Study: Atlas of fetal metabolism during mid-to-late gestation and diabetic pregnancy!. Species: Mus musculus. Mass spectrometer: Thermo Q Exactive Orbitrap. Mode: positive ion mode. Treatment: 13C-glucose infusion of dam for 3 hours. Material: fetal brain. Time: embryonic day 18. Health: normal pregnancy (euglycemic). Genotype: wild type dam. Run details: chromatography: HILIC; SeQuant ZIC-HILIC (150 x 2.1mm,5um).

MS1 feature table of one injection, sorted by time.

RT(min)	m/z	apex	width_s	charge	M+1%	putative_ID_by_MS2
8.38	173.0209	1.1e6	19	1	10
8.38	184.0490	4.0e5	37	-	-
8.38	245.1127	3.4e5	19	1	22
8.38	245.0606	2.1e5	19	2	19
8.48	276.1185	4.8e5	22	1	23	C10H18N3O6+
8.54	212.0431	6.3e6	16	1	4
8.54	194.0844	3.8e5	349	-	-
8.54	423.0781	3.1e5	16	-	-
8.54	184.1376	2.3e5	25	-	-
8.54	639.0715	2.2e5	16	-	-
8.54	325.0425	2.1e5	19	1	13
8.54	395.1084	1.9e5	19	1	8
8.59	428.0359	3.7e6	19	1	12
8.59	192.0322	2.6e6	19	1	14
8.59	608.0877	1.1e6	19	1	24
8.59	231.0972	7.8e5	19	1	11
8.59	625.1143	4.5e5	19	1	24
8.59	195.0424	4.0e5	19	-	-
8.59	204.0864	2.5e5	16	1	10
8.59	191.0660	2.4e5	19	1	5
8.59	423.1300	2.3e5	16	-	-
8.64	126.1026	1.1e6	25	1	6	C6H12N3+
8.69	353.0614	5.1e5	16	-	-
8.69	569.0547	2.8e5	16	1	17
8.75	400.1445	3.2e5	31	1	15
8.80	142.0263	1.8e7	28	1	0
8.80	143.0297	4.3e5	25	-	-
8.80	325.0918	3.2e5	19	1	8
8.80	164.0081	2.8e5	41	-	-
8.80	305.0268	1.9e5	25	-	-
8.85	283.0450	3.2e6	25	1	5	C4H17N2O8P2+
8.85	424.0637	1.4e6	19	1	6
8.85	565.0828	5.8e5	19	1	10
8.85	706.1022	2.7e5	16	1	14
8.85	157.0800	2.1e5	105	-	-
8.90	276.1550	3.2e5	19	1	13
8.90	141.9820	2.0e5	28	-	-
8.96	223.0744	2.7e6	16	1	9
8.96	353.1135	9.5e5	25	1	10
8.96	234.0768	4.9e5	19	1	7
8.96	235.0922	1.9e5	25	-	-
9.01	268.1023	5.8e5	19	1	10	C9H18NO8+
9.01	338.0757	3.7e5	19	1	7
9.01	310.0863	2.5e5	31	1	11
9.06	203.0524	1.0e7	22	1	7
9.06	244.0789	2.7e6	22	1	8
9.06	383.1153	1.6e6	19	1	14
9.06	171.1127	1.5e6	41	1	9	C8H15N2O2+
9.06	219.0263	6.5e5	19	1	7
9.06	324.0585	2.0e5	22	1	11
9.11	212.0947	1.8e7	158	1	8	C7H18NO4S+
9.11	198.0971	2.8e6	18	1	7
9.11	256.1023	1.9e5	18	-	-
9.16	447.0668	9.5e5	19	1	12
9.26	261.0366	2.9e5	19	1	18
9.32	205.1545	7.3e5	22	1	9	C9H21N2O3+
9.32	191.0661	2.3e5	19	1	10
9.42	291.1293	3.1e5	16	1	29
9.48	584.0878	3.7e5	19	1	40	Uridine diphosphate glucose, C15H24N2O17P2 [M+NH4]+
9.53	405.0085	2.1e5	23	1	13
9.59	104.1073	1.7e7	23	1	0	C5H14NO [M]+
9.59	508.0023	3.4e6	23	1	13
9.59	105.1106	9.9e5	26	1	2
9.59	570.9980	6.8e5	26	1	27
9.59	422.0351	4.6e5	20	1	11
9.59	529.9686	3.0e5	26	1	30
9.59	525.0287	2.1e5	23	1	12
9.64	175.1440	1.4e6	26	1	8	C8H19N2O2+
9.75	278.0631	5.8e5	20	1	16
9.75	261.0366	3.3e5	20	1	16
9.81	243.0738	5.7e5	30	-	-
9.81	710.0769	2.1e5	49	-	-
9.85	366.1500	1.4e6	16	1	15
9.91	305.0973	2.0e7	20	1	13
9.91	631.1695	3.7e6	16	1	28	C22H32N4NaO16+
9.91	148.0603	1.7e6	20	1	7
9.91	408.1605	1.3e6	23	1	18
9.91	609.1876	8.8e5	13	1	28
9.91	350.1551	6.0e5	23	1	15
9.91	626.2142	3.9e5	13	1	23
9.91	475.2027	3.5e5	23	1	21
9.91	287.0869	2.4e5	20	1	12
9.91	647.1435	2.2e5	16	1	25
9.91	70.1295	2.0e5	14	-	-
9.91	621.4434	2.0e5	49	-	-
9.97	327.0792	2.1e6	23	1	13
9.97	343.0532	4.5e5	26	1	14
9.97	336.1395	2.5e5	23	1	17
9.97	404.0248	2.3e5	20	1	10
9.97	709.9338	2.0e5	53	-	-
10.02	203.1502	1.6e6	23	1	8	C8H19N4O2+
10.13	538.1670	2.3e5	26	1	24
10.24	613.1582	4.2e6	17	1	28
10.24	307.0827	1.1e6	17	2	27
10.24	635.1408	4.4e5	17	1	28
10.24	212.0908	2.0e5	61	-	-
10.30	234.0767	3.9e5	416	-	-
10.41	263.0869	3.0e5	20	1	13
10.58	444.0306	4.6e5	21	1	13
10.63	502.0013	5.1e5	21	1	12
